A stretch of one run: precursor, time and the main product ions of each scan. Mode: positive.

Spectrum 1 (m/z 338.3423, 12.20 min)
97.1015 : 961; 135.1146 : 596; 140.1065 : 519; 159.1138 : 480; 184.9831 : 538; 208.1761 : 538; 267.2712 : 577; 296.3301 : 999; 303.2983 : 577; 305.3123 : 749

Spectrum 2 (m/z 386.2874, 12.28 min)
106.0645 : 999; 124.0444 : 48; 138.1001 : 46; 200.0217 : 39; 231.0676 : 57; 319.6977 : 59; 322.3304 : 51; 341.1939 : 53; 384.3625 : 54; 386.2841 : 85

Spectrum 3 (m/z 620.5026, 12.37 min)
202.1196 : 94; 337.2719 : 128; 576.4424 : 77; 599.5047 : 58; 600.5052 : 48; 604.4720 : 432; 605.4740 : 218; 617.5087 : 239; 618.5111 : 96; 620.5034 : 999

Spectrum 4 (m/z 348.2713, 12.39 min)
106.0646 : 999; 107.0670 : 78; 140.9906 : 59; 227.1965 : 75; 277.9973 : 87; 282.0894 : 72; 314.2337 : 109; 317.1101 : 78; 346.3326 : 100; 348.2749 : 96

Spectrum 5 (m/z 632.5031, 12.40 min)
151.0745 : 33; 202.1227 : 108; 338.1729 : 73; 349.1758 : 48; 350.1747 : 49; 366.2065 : 78; 588.4357 : 38; 616.4694 : 243; 617.4781 : 75; 632.5047 : 999

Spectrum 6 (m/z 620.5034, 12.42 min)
188.1057 : 35; 202.1224 : 72; 217.1468 : 30; 576.4423 : 39; 599.5009 : 32; 604.4719 : 285; 605.4734 : 133; 617.5152 : 108; 618.5130 : 58; 620.5032 : 999

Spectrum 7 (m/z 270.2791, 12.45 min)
165.1126 : 59; 189.9977 : 106; 226.2622 : 43; 268.2629 : 50; 270.2812 : 999

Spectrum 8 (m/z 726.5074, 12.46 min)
184.0737 : 651; 299.2555 : 381; 585.4924 : 970; 586.4920 : 291; 663.4677 : 190; 685.4368 : 999; 686.4394 : 214; 723.5859 : 174; 724.9952 : 357; 726.5122 : 604

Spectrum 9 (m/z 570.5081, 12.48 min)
119.0822 : 167; 219.1685 : 192; 262.2520 : 355; 280.2685 : 197; 298.2723 : 202; 534.4948 : 202; 552.4985 : 559; 568.4311 : 200; 568.5698 : 177; 570.5115 : 999

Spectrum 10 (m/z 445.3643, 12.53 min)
83.0845 : 214; 137.0592 : 207; 151.0734 : 151; 161.0972 : 133; 174.1215 : 144; 203.1460 : 168; 394.2263 : 130; 417.3662 : 151; 443.3291 : 196; 445.3672 : 999

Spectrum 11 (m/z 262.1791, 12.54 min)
83.0854 : 106; 111.1165 : 97; 159.0647 : 74; 176.1103 : 71; 189.0929 : 103; 190.0963 : 74; 206.1214 : 118; 219.8781 : 68; 244.1400 : 82; 262.1809 : 999

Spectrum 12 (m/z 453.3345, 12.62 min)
115.0359 : 26; 154.9864 : 27; 161.0623 : 25; 183.0257 : 42; 187.0359 : 149; 188.0502 : 61; 415.2380 : 33; 436.3505 : 28; 450.3577 : 35; 453.3339 : 999

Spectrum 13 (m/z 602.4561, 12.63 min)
204.1021 : 65; 322.1421 : 53; 323.1511 : 98; 348.1581 : 84; 376.1880 : 48; 404.2241 : 60; 446.2719 : 55; 474.2961 : 52; 516.3414 : 47; 602.4576 : 999

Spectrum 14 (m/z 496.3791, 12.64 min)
188.1066 : 667; 189.1276 : 101; 216.1376 : 999; 217.1245 : 122; 217.1416 : 124; 218.1172 : 125; 234.1477 : 818; 235.1507 : 107; 453.3346 : 177; 496.3798 : 866

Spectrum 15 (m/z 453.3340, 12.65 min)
168.0901 : 68; 187.0367 : 468; 189.0593 : 77; 205.0459 : 123; 242.1813 : 72; 253.2073 : 72; 450.3068 : 74; 450.3312 : 79; 451.2050 : 91; 453.3340 : 999

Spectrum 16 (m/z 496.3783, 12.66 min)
188.1065 : 281; 189.1251 : 51; 190.0869 : 38; 216.1377 : 763; 217.1217 : 63; 217.1405 : 70; 218.1177 : 91; 234.1478 : 522; 235.1525 : 81; 496.3778 : 999

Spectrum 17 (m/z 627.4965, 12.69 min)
145.0580 : 295; 202.1248 : 318; 237.2211 : 420; 294.2474 : 453; 381.2749 : 242; 609.4811 : 312; 616.4709 : 533; 625.4365 : 251; 625.4712 : 295; 627.4930 : 999

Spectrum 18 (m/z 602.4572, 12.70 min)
204.1005 : 102; 322.1401 : 56; 323.1507 : 102; 348.1593 : 98; 404.2189 : 42; 446.2665 : 50; 474.3016 : 50; 516.3471 : 60; 572.4045 : 34; 602.4557 : 999

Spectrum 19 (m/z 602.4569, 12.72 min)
204.1010 : 108; 322.1435 : 46; 323.1521 : 96; 348.1606 : 82; 390.2072 : 29; 404.2186 : 34; 446.2690 : 32; 502.3277 : 37; 516.3483 : 46; 602.4575 : 999

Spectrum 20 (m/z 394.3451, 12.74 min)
134.0952 : 179; 159.1183 : 85; 195.1058 : 115; 206.1194 : 88; 228.1473 : 97; 284.9532 : 115; 316.1006 : 88; 320.2745 : 106; 374.2905 : 106; 394.3427 : 999

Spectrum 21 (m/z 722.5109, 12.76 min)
266.2843 : 294; 359.2567 : 999; 364.2606 : 476; 482.2572 : 327; 581.4899 : 291; 582.4966 : 238; 664.4702 : 297; 685.4347 : 452; 720.5649 : 280; 722.5163 : 672

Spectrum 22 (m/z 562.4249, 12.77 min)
280.0960 : 46; 294.1117 : 169; 295.1176 : 79; 308.1271 : 189; 350.1724 : 45; 364.1891 : 58; 378.2074 : 77; 392.2225 : 70; 406.2390 : 72; 562.4252 : 999

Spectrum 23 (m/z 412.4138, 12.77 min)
83.0864 : 70; 109.0949 : 122; 149.0921 : 59; 149.1412 : 63; 178.0961 : 83; 216.0565 : 67; 394.2343 : 67; 395.3799 : 74; 410.2855 : 81; 412.4121 : 999

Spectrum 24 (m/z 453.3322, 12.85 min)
99.0456 : 67; 111.1203 : 109; 123.0904 : 109; 185.0806 : 76; 187.0368 : 999; 191.1432 : 123; 205.0541 : 94; 209.1516 : 69; 451.3389 : 96; 453.3358 : 997

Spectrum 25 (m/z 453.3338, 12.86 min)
127.0317 : 40; 150.0455 : 39; 155.0131 : 39; 177.1227 : 46; 187.0366 : 616; 204.0208 : 46; 204.1098 : 42; 204.1864 : 38; 449.0079 : 51; 453.3365 : 999

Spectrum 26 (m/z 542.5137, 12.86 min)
262.1234 : 169; 270.2772 : 283; 284.2963 : 189; 285.2468 : 192; 426.5126 : 156; 506.4835 : 189; 524.5110 : 345; 525.5085 : 221; 540.4146 : 225; 542.5161 : 999

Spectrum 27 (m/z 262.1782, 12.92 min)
136.8982 : 109; 153.0906 : 74; 161.0946 : 104; 164.0571 : 102; 165.1054 : 58; 175.0986 : 76; 189.0876 : 71; 246.1541 : 122; 260.1687 : 66; 262.1803 : 999

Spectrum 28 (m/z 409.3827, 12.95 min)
81.0683 : 182; 83.0858 : 154; 99.1017 : 158; 107.0852 : 186; 121.1018 : 174; 131.0838 : 158; 147.1125 : 249; 163.1547 : 194; 177.0952 : 154; 409.3846 : 999

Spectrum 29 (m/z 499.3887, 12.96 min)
137.0598 : 40; 165.0559 : 64; 167.0696 : 135; 168.0781 : 45; 187.0370 : 47; 189.0894 : 43; 235.1364 : 47; 431.3511 : 999; 432.3574 : 190; 455.3354 : 40

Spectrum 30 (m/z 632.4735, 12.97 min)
149.0948 : 128; 177.0927 : 99; 336.1588 : 103; 337.2744 : 96; 366.2105 : 115; 604.4736 : 169; 605.4813 : 137; 616.4763 : 149; 630.4841 : 89; 632.4727 : 999

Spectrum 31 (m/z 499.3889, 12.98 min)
165.0902 : 252; 181.0583 : 219; 216.1302 : 219; 403.3611 : 314; 431.3482 : 999; 455.3508 : 209; 463.4498 : 500; 464.4721 : 276; 483.3539 : 214; 497.2376 : 238

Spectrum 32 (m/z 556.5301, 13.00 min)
240.2699 : 81; 252.2697 : 319; 262.2528 : 70; 270.2767 : 372; 296.2570 : 73; 520.5063 : 273; 521.5094 : 130; 538.5187 : 566; 539.5230 : 190; 556.5310 : 999

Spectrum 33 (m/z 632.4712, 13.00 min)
149.0981 : 200; 165.0918 : 114; 176.0696 : 78; 232.1306 : 77; 429.3694 : 98; 589.4437 : 47; 604.4741 : 129; 617.4769 : 65; 629.4997 : 53; 632.4688 : 999

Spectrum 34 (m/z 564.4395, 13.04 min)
177.0546 : 110; 282.2786 : 88; 310.3069 : 69; 520.3755 : 74; 548.4117 : 325; 549.4091 : 162; 561.3218 : 146; 562.4288 : 161; 562.4844 : 97; 564.4396 : 999

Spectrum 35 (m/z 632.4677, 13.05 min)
149.0962 : 266; 165.0935 : 76; 176.0706 : 63; 177.0904 : 65; 189.1276 : 69; 429.3719 : 81; 604.4706 : 215; 605.4768 : 123; 616.4673 : 43; 632.4679 : 999

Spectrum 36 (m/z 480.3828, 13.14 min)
174.0885 : 67; 189.1148 : 34; 190.1213 : 32; 202.1223 : 86; 218.1535 : 999; 219.1567 : 162; 480.3820 : 214

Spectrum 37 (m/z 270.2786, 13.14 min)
97.0641 : 51; 129.0694 : 77; 187.1432 : 39; 212.1649 : 60; 228.1058 : 58; 246.9327 : 44; 251.1416 : 42; 270.2796 : 999

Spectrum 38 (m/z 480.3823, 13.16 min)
190.1230 : 59; 202.1199 : 76; 218.1535 : 999; 219.1559 : 162; 480.3826 : 182

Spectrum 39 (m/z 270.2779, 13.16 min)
85.1033 : 102; 95.0507 : 60; 126.1375 : 60; 137.1313 : 84; 141.0861 : 37; 226.2541 : 86; 227.2554 : 35; 268.1181 : 42; 268.1980 : 28; 270.2801 : 999

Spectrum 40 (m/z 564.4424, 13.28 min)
202.1202 : 86; 264.2650 : 65; 282.2785 : 43; 520.3825 : 110; 544.5137 : 39; 548.4080 : 150; 549.4146 : 76; 561.3204 : 59; 562.4446 : 93; 564.4401 : 999

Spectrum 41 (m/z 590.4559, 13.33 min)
188.1061 : 23; 202.1220 : 71; 217.1452 : 34; 310.3133 : 17; 530.4006 : 14; 546.3895 : 39; 574.4249 : 133; 575.4279 : 56; 576.4371 : 19; 590.4570 : 999

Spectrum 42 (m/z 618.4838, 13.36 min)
174.0882 : 60; 202.1215 : 72; 204.1010 : 73; 337.1685 : 165; 460.2788 : 61; 600.4414 : 154; 601.4510 : 82; 602.4603 : 94; 616.4720 : 999; 618.4847 : 732

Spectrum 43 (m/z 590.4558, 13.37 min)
202.1241 : 67; 217.1458 : 35; 308.1260 : 56; 310.3111 : 86; 546.3929 : 58; 574.4271 : 231; 575.4296 : 123; 587.5496 : 67; 588.5544 : 44; 590.4555 : 999

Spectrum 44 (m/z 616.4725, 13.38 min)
149.0970 : 86; 189.1281 : 67; 204.1028 : 78; 337.1665 : 121; 362.1754 : 117; 390.2098 : 71; 418.2390 : 53; 530.3604 : 53; 613.5204 : 47; 616.4721 : 999

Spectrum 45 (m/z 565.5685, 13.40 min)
281.2943 : 161; 282.2786 : 999; 283.2815 : 188; 299.3065 : 217; 309.3275 : 187; 310.3106 : 950; 311.3108 : 218; 327.3355 : 268; 328.3319 : 57; 565.5667 : 869

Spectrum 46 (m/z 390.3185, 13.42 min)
106.0655 : 999; 107.0684 : 104; 142.9873 : 38; 183.2078 : 35; 205.0509 : 37; 227.1058 : 44; 252.1628 : 53; 268.2764 : 38; 355.2627 : 69; 388.2040 : 111

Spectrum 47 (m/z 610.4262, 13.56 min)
165.0904 : 350; 181.1222 : 142; 204.1010 : 645; 337.1673 : 185; 526.3303 : 206; 564.4340 : 218; 579.4608 : 116; 607.4556 : 494; 608.4586 : 185; 610.4274 : 999

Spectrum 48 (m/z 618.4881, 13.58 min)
173.0829 : 142; 188.1055 : 70; 201.1143 : 565; 202.1229 : 230; 216.1368 : 999; 217.1455 : 511; 600.4501 : 87; 602.4576 : 72; 616.4689 : 488; 618.4858 : 543

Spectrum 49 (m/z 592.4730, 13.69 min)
202.1213 : 72; 217.1441 : 32; 310.3094 : 54; 313.2663 : 37; 548.4196 : 39; 576.4418 : 277; 577.4463 : 79; 589.4464 : 47; 590.4628 : 199; 592.4717 : 999

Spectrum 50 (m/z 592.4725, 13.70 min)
202.1237 : 63; 308.1250 : 43; 310.3069 : 41; 548.4077 : 64; 549.4145 : 63; 576.4396 : 226; 577.4442 : 111; 589.4423 : 69; 590.4688 : 273; 592.4741 : 999

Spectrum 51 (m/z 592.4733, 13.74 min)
188.1045 : 47; 202.1226 : 98; 348.2510 : 51; 548.4044 : 46; 549.4158 : 52; 563.4277 : 39; 576.4439 : 226; 577.4408 : 71; 590.4738 : 720; 592.4709 : 999

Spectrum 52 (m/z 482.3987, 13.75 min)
148.0773 : 30; 174.0891 : 41; 202.1213 : 84; 218.1533 : 999; 219.1576 : 156; 482.3999 : 218

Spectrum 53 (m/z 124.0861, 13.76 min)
123.0834 : 81; 123.9639 : 43; 124.0859 : 999

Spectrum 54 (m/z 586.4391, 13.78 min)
250.0620 : 142; 306.1251 : 215; 362.1890 : 345; 418.2518 : 363; 474.3111 : 771; 475.3140 : 272; 530.3784 : 529; 531.3764 : 175; 576.4432 : 133; 586.4409 : 999

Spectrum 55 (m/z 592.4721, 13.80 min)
174.0903 : 18; 188.1059 : 33; 202.1223 : 53; 548.4098 : 49; 549.4119 : 20; 563.4299 : 18; 576.4401 : 154; 577.4413 : 84; 590.4705 : 152; 592.4723 : 999

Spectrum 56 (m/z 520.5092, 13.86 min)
138.0924 : 37; 252.2687 : 101; 264.2680 : 999; 265.2726 : 227; 282.2804 : 165; 490.4977 : 38; 502.5013 : 100; 517.3667 : 35; 518.3381 : 32; 520.5100 : 528

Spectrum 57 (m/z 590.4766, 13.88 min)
202.1223 : 171; 217.1438 : 64; 548.4035 : 82; 576.4425 : 451; 577.4415 : 102; 587.5031 : 103; 587.5436 : 70; 588.5205 : 85; 588.5534 : 65; 590.4742 : 999

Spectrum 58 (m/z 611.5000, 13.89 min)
263.1584 : 112; 268.2969 : 120; 352.2848 : 39; 511.4141 : 57; 590.6163 : 31; 608.4470 : 37; 608.5218 : 38; 609.3560 : 68; 609.4926 : 111; 611.4991 : 999

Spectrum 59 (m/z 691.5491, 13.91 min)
313.2010 : 31; 355.2632 : 42; 415.2720 : 38; 688.4680 : 39; 688.5164 : 25; 688.5522 : 38; 688.7059 : 31; 689.4407 : 38; 689.5549 : 56; 691.5480 : 999

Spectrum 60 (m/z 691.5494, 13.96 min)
353.2616 : 18; 393.2954 : 18; 415.2838 : 72; 643.4470 : 21; 688.4005 : 18; 688.5531 : 51; 688.9732 : 24; 689.4406 : 35; 689.5725 : 34; 691.5477 : 999

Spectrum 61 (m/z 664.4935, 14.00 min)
151.0762 : 86; 202.1228 : 364; 383.1419 : 82; 551.3240 : 99; 574.4211 : 103; 616.4665 : 90; 618.4511 : 110; 646.4787 : 128; 662.5249 : 99; 664.4938 : 999

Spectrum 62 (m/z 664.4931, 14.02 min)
202.1225 : 624; 203.1263 : 98; 311.1489 : 101; 312.1542 : 95; 552.3327 : 101; 616.4781 : 98; 646.4819 : 195; 647.4927 : 103; 662.5221 : 115; 664.4916 : 999

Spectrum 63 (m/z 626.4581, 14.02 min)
202.1218 : 87; 280.2574 : 72; 343.2660 : 112; 344.2693 : 74; 345.2431 : 90; 366.2187 : 145; 406.2380 : 86; 610.4167 : 119; 624.4749 : 72; 626.4567 : 999

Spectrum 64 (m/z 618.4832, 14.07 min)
149.1309 : 46; 188.1112 : 44; 202.1225 : 134; 569.5035 : 53; 602.4577 : 94; 603.4551 : 58; 615.5384 : 163; 616.4510 : 78; 616.5376 : 80; 618.4858 : 999

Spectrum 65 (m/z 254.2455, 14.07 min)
83.0866 : 226; 97.0987 : 118; 128.8353 : 149; 129.0776 : 131; 209.1080 : 50; 233.8782 : 158; 235.1379 : 81; 254.2488 : 999

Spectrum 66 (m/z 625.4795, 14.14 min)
202.1215 : 72; 223.0675 : 26; 261.1107 : 25; 345.2428 : 64; 346.2417 : 31; 366.2033 : 28; 610.4185 : 40; 622.5186 : 51; 623.3620 : 25; 625.4811 : 999

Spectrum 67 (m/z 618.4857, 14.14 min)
202.1226 : 69; 277.2121 : 108; 295.1235 : 64; 323.2592 : 148; 602.4653 : 91; 603.4639 : 66; 615.5410 : 108; 616.4769 : 64; 616.5428 : 130; 618.4880 : 999

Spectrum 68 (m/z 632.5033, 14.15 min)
201.1153 : 366; 202.1225 : 165; 216.1373 : 999; 217.1436 : 437; 415.3556 : 380; 416.3555 : 154; 616.4706 : 171; 629.5110 : 364; 630.4899 : 345; 632.5061 : 985

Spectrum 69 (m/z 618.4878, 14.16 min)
202.1229 : 53; 264.2662 : 58; 308.1367 : 90; 323.2628 : 93; 602.4583 : 125; 603.4651 : 79; 604.4763 : 67; 616.4728 : 103; 616.5216 : 61; 618.4882 : 999

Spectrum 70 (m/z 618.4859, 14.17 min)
149.1308 : 67; 202.1225 : 130; 216.1411 : 105; 232.1345 : 82; 264.2658 : 73; 295.1247 : 64; 602.4571 : 172; 603.4633 : 91; 616.4777 : 141; 618.4866 : 999

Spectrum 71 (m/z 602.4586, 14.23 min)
293.1373 : 129; 320.1258 : 130; 321.1335 : 126; 322.1476 : 123; 516.3494 : 112; 599.4587 : 133; 599.4847 : 164; 600.4390 : 338; 600.5589 : 121; 602.4579 : 999

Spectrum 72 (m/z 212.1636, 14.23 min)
84.0791 : 76; 129.8632 : 88; 130.0850 : 618; 137.0979 : 91; 195.1299 : 63; 212.1610 : 999

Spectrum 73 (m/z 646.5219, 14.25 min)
201.1139 : 401; 216.1356 : 999; 217.1406 : 211; 349.1706 : 255; 429.3735 : 617; 630.4797 : 263; 631.5001 : 289; 643.4890 : 240; 644.5026 : 417; 646.5259 : 272

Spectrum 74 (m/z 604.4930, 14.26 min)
321.1335 : 69; 322.1465 : 49; 347.2509 : 36; 391.2184 : 45; 446.2747 : 37; 601.3844 : 38; 601.4697 : 96; 601.5805 : 62; 602.4575 : 490; 604.4944 : 999

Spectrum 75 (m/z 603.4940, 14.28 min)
138.0891 : 180; 204.1016 : 182; 302.1780 : 155; 347.2586 : 115; 600.3220 : 131; 600.4573 : 430; 600.5633 : 317; 601.4608 : 331; 601.5833 : 270; 603.4874 : 999

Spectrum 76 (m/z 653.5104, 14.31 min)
342.7267 : 20; 375.2973 : 29; 376.3120 : 20; 434.3411 : 19; 616.5357 : 23; 634.6646 : 27; 650.4081 : 19; 650.4963 : 50; 651.4987 : 45; 653.5099 : 999

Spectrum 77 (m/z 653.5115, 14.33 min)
108.0875 : 19; 135.1169 : 15; 161.1354 : 15; 571.5128 : 14; 632.4878 : 34; 641.4939 : 13; 650.4347 : 13; 650.4883 : 21; 651.4814 : 34; 653.5118 : 999

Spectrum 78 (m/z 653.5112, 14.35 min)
117.0947 : 10; 137.1057 : 10; 244.1675 : 10; 335.2380 : 8; 393.2161 : 8; 563.3787 : 10; 650.4465 : 10; 651.4999 : 16; 651.5853 : 12; 653.5108 : 999

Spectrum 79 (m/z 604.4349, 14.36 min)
174.0905 : 88; 176.0691 : 462; 188.0712 : 116; 561.4231 : 142; 576.4371 : 347; 577.4513 : 74; 601.4756 : 134; 601.5366 : 78; 602.4553 : 411; 604.4364 : 999

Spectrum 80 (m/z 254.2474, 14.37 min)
85.0997 : 176; 97.1039 : 91; 111.1172 : 62; 129.1487 : 98; 172.0997 : 88; 187.1141 : 101; 212.2420 : 335; 213.2383 : 101; 254.2507 : 999

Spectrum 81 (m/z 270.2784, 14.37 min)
115.9637 : 115; 123.0403 : 83; 135.1138 : 87; 141.9516 : 83; 197.1101 : 170; 227.1263 : 87; 227.2568 : 122; 232.0213 : 87; 245.9604 : 83; 270.2798 : 999

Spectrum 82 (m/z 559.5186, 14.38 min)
133.9787 : 14; 249.1481 : 14; 307.2657 : 12; 331.2817 : 12; 515.3073 : 13; 537.9301 : 12; 556.2830 : 12; 556.4864 : 18; 557.3970 : 19; 559.5186 : 999

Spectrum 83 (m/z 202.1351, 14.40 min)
120.0563 : 999; 122.0518 : 119; 157.1198 : 86; 197.9821 : 63

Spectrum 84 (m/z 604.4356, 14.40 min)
174.0919 : 91; 176.0721 : 146; 188.0709 : 98; 402.3504 : 144; 561.4081 : 146; 576.4373 : 175; 601.5655 : 234; 602.4550 : 351; 602.5684 : 194; 604.4357 : 999

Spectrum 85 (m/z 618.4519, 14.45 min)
307.1331 : 54; 324.1569 : 68; 573.4260 : 92; 574.4329 : 65; 575.4313 : 134; 576.4362 : 64; 590.4507 : 57; 604.4691 : 74; 616.4759 : 58; 618.4523 : 999

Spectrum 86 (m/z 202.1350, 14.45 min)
105.0717 : 138; 120.0573 : 709; 121.0625 : 180; 122.0552 : 175; 133.9747 : 212; 136.9353 : 157; 159.9707 : 106; 161.0907 : 55; 186.0722 : 101; 202.1324 : 999

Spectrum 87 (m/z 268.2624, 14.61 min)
83.0864 : 112; 97.1021 : 73; 111.1205 : 43; 113.1370 : 36; 170.1910 : 45; 184.0652 : 45; 193.1709 : 47; 198.8643 : 39; 226.2481 : 112; 268.2657 : 999

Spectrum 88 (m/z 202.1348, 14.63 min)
120.0571 : 999; 121.0546 : 53; 202.1344 : 495

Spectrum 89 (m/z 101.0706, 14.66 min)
83.0856 : 82; 89.0035 : 82; 94.9434 : 63; 98.0089 : 71; 101.0690 : 999

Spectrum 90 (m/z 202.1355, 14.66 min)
120.0565 : 999; 133.9686 : 75; 137.9681 : 56; 155.9737 : 102; 156.9780 : 85; 157.9984 : 53; 160.9901 : 53; 177.9572 : 160; 182.9619 : 72; 202.1333 : 571

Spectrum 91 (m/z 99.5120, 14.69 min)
88.0037 : 394; 92.9472 : 65; 96.0087 : 122; 96.9651 : 134; 97.0106 : 999

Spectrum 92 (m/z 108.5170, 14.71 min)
85.0054 : 342; 86.0058 : 703; 87.0045 : 999; 89.9042 : 194; 89.9494 : 222; 94.0114 : 240; 96.0076 : 906; 97.0148 : 342; 98.0134 : 675; 100.0176 : 222

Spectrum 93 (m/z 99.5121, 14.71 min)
77.9955 : 73; 78.9973 : 58; 87.0028 : 436; 87.1071 : 44; 87.1222 : 100; 88.0043 : 172; 96.0100 : 210; 96.9287 : 33; 97.0092 : 999; 98.0084 : 150

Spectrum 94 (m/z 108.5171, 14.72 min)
86.0051 : 259; 87.0039 : 999; 88.0035 : 110; 95.0134 : 113; 95.9878 : 120; 96.0093 : 551; 98.0139 : 833; 102.0738 : 103; 105.0128 : 299; 106.0135 : 126

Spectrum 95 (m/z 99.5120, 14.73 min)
77.9988 : 50; 78.9996 : 128; 87.0045 : 217; 87.9392 : 47; 87.9909 : 33; 88.0044 : 241; 90.9483 : 43; 96.0088 : 344; 97.0089 : 999; 98.0063 : 71

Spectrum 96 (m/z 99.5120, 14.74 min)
78.9988 : 79; 87.0031 : 562; 87.0298 : 51; 88.0038 : 254; 88.0874 : 50; 90.9461 : 64; 92.9453 : 46; 96.0081 : 571; 97.0090 : 999; 98.0063 : 310

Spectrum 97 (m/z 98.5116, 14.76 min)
77.9984 : 136; 79.0003 : 80; 86.0054 : 93; 87.0044 : 999; 88.0052 : 501; 95.0105 : 105; 96.0080 : 727; 97.0084 : 331

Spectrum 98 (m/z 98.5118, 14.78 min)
77.0032 : 141; 77.9992 : 257; 87.0046 : 999; 87.0266 : 65; 88.0016 : 41; 89.0031 : 106; 90.9489 : 57; 95.9868 : 89; 96.0081 : 563; 97.0100 : 506

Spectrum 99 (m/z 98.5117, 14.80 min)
78.9998 : 58; 79.0182 : 45; 86.0059 : 53; 87.0041 : 867; 88.0204 : 124; 95.0129 : 173; 95.9486 : 50; 96.0083 : 999; 96.0411 : 56; 97.0097 : 177

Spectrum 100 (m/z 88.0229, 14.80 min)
78.0002 : 184; 86.0066 : 999

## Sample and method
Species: Mus musculus
Instrument: maXis
Health: autism spectrum disorder model
Title: CalTech murine model autism study 1st set
Tags: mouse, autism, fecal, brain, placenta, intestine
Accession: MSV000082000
